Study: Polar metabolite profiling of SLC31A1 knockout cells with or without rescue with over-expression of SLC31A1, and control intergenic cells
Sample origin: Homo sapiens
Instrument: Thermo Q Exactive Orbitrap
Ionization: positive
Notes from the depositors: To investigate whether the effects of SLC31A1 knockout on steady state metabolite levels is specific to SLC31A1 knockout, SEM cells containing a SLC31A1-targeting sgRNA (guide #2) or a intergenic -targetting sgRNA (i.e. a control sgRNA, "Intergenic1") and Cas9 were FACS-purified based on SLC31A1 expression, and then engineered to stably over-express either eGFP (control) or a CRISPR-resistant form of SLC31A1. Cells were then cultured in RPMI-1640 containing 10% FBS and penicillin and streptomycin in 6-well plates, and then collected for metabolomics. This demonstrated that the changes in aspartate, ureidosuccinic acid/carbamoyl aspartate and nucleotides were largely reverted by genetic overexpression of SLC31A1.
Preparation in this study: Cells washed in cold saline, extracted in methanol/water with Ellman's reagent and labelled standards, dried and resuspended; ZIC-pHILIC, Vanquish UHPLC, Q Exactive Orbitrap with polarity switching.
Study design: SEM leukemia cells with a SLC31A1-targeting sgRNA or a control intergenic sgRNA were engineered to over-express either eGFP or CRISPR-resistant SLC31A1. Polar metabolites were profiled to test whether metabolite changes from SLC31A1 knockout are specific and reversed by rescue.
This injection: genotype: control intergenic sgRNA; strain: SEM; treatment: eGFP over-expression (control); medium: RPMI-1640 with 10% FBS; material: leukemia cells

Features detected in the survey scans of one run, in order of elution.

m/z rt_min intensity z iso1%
275.092 10.40 1.9e5 - -
146.980 10.43 1.1e6 1 7
174.998 10.43 2.2e5 - -
238.092 10.43 1.9e5 - -
269.099 10.43 1.4e5 - -
127.087 10.43 1.3e5 - -
222.051 10.45 4.9e5 - -
255.009 10.45 3.9e5 - -
90.091 10.45 3.3e5 - -
868.139 10.45 3.0e5 - -
236.998 10.45 2.2e5 - -
262.151 10.45 2.2e5 - -
146.045 10.45 1.5e5 - -
155.118 10.45 1.4e5 - -
228.050 10.45 1.4e5 - -
216.196 10.45 1.4e5 - -
145.061 10.45 1.4e5 - -
190.107 10.48 1.3e6 - -
191.066 10.48 1.2e6 - -
276.119 10.48 1.0e6 1 12
171.040 10.48 5.6e5 - -
201.050 10.48 3.8e5 - -
492.008 10.48 3.3e5 - -
213.048 10.48 2.7e5 - -
255.065 10.48 2.6e5 - -
218.066 10.48 2.0e5 - -
156.987 10.48 1.8e5 - -
235.056 10.48 1.6e5 - -
451.007 10.48 1.5e5 - -
122.081 10.48 1.4e5 - -
153.000 10.51 6.5e5 - -
142.050 10.51 5.8e5 - -
294.054 10.51 3.4e5 - -
178.071 10.51 2.1e5 - -
294.082 10.51 2.0e5 - -
236.124 10.51 1.9e5 - -
277.139 10.54 8.9e5 1 12
192.087 10.54 4.6e5 - -
230.066 10.54 3.1e5 - -
274.975 10.54 2.7e5 - -
200.055 10.54 1.8e5 - -
160.060 10.54 1.7e5 - -
317.048 10.54 1.6e5 - -
235.092 10.56 8.5e5 - -
210.061 10.56 6.0e5 - -
278.087 10.56 5.4e5 - -
101.071 10.56 2.9e5 - -
277.103 10.56 2.6e5 - -
349.054 10.56 2.3e5 - -
131.034 10.56 1.6e5 - -
224.076 10.59 1.9e6 1 8
249.045 10.59 1.5e6 - -
206.066 10.59 6.6e5 - -
231.011 10.59 6.1e5 - -
241.031 10.59 4.4e5 - -
112.039 10.59 4.1e5 - -
192.050 10.59 3.9e5 - -
276.071 10.59 3.1e5 - -
164.055 10.59 3.0e5 - -
232.045 10.59 2.9e5 - -
211.071 10.59 2.0e5 - -
275.037 10.59 1.9e5 - -
306.082 10.59 1.7e5 - -
214.082 10.59 1.4e5 - -
251.041 10.59 1.3e5 - -
137.046 10.59 1.3e5 - -
209.003 10.62 7.5e5 - -
260.076 10.62 7.2e5 - -
187.071 10.62 5.7e5 - -
232.140 10.62 4.3e5 - -
242.066 10.62 3.4e5 - -
252.993 10.62 3.0e5 - -
264.071 10.62 2.4e5 - -
414.006 10.62 2.4e5 - -
173.056 10.62 1.6e5 - -
156.029 10.62 1.5e5 - -
142.026 10.64 1.2e6 - -
284.098 10.64 1.0e6 1 12
262.103 10.64 8.4e5 1 11
232.081 10.64 2.4e5 - -
176.092 10.64 2.4e5 - -
186.040 10.64 2.2e5 - -
164.008 10.64 2.0e5 - -
245.077 10.64 1.5e5 - -
203.066 10.64 1.5e5 - -
905.919 10.64 1.5e5 - -
224.977 10.64 1.5e5 - -
189.173 10.64 1.4e5 - -
482.997 10.67 2.2e5 - -
167.081 10.67 1.8e5 - -
219.134 10.67 1.7e5 - -
221.077 10.70 1.1e6 - -
204.050 10.70 6.0e5 - -
171.149 10.70 4.2e5 - -
166.097 10.70 2.9e5 - -
141.066 10.70 2.4e5 - -
117.102 10.70 1.9e5 - -
501.030 10.72 6.3e5 1 27
219.097 10.72 1.5e5 - -
338.076 10.75 1.0e6 - -
